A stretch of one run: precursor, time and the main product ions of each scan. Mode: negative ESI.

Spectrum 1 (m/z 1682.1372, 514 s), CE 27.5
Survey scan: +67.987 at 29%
176.737, 104
255.234, 516
268.384, 126
281.249, 371
283.242, 439
303.233, 160
305.817, 127
327.233, 999
328.238, 202
718.102, 154
791.546, 173
816.557, 177
961.554, 172
1310.570, 192

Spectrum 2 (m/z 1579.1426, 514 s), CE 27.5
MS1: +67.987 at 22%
130.789, 23
168.044, 90
173.781, 27
221.635, 32
317.265, 32
335.864, 36
340.436, 31
449.119, 40
511.365, 46
687.546, 999
1097.685, 43

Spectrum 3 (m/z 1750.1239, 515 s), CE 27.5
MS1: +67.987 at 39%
123.121, 459
132.962, 418
169.212, 490
606.597, 736
968.508, 999
1119.248, 862
1179.730, 991

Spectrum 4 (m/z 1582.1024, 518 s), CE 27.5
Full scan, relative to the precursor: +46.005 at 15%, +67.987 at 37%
112.986, 308
227.203, 540
253.218, 221
255.234, 991
276.132, 215
281.250, 999
282.253, 183
283.243, 390
303.492, 220
322.968, 181
327.233, 935
328.235, 377
687.540, 265
722.617, 408

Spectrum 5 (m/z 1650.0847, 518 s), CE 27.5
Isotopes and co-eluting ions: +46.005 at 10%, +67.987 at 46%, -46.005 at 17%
215.114, 620
300.413, 713
356.137, 735
442.188, 784
985.734, 999
1026.654, 971

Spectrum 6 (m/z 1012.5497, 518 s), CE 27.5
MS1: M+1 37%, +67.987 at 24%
91.973, 639
91.979, 306
112.987, 999
118.835, 179
148.067, 198

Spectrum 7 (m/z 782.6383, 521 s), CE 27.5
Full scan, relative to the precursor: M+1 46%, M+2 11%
78.959, 122
168.044, 393
722.617, 999

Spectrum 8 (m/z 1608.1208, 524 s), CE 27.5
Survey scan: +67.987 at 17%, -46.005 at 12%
168.044, 29
224.070, 30
253.217, 35
255.234, 403
256.237, 70
259.243, 72
281.249, 37
303.233, 999
304.237, 270
480.310, 114
766.540, 239
767.543, 178
1019.916, 28
1419.804, 30

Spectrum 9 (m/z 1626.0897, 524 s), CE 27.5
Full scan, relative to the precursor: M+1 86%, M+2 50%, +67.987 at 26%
112.987, 999
125.275, 104
216.664, 155
303.232, 258
579.312, 215
1173.264, 289

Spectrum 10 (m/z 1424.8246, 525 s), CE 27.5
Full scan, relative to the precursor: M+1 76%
105.997, 245
137.922, 240
175.937, 260
179.884, 310
306.084, 999
518.848, 296
1424.817, 758

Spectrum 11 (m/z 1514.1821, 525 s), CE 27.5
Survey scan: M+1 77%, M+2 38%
215.600, 82
242.043, 104
260.994, 97
467.098, 132
722.621, 999
1085.192, 99
1166.815, 117

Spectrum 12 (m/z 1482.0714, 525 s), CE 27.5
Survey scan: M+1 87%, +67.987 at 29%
129.964, 276
135.148, 321
199.171, 727
227.202, 314
253.217, 999
511.508, 286
690.514, 431
716.522, 313
1045.982, 285

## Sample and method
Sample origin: Mus musculus
MS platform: Thermo Q Exactive Orbitrap
Study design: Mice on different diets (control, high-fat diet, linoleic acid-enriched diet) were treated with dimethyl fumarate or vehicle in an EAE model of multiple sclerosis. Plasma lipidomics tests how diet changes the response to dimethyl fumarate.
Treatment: vehicle
Medium: linoleic acid-enriched diet
Material: blood plasma
Run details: diet: LA; sample source: Plasma
Data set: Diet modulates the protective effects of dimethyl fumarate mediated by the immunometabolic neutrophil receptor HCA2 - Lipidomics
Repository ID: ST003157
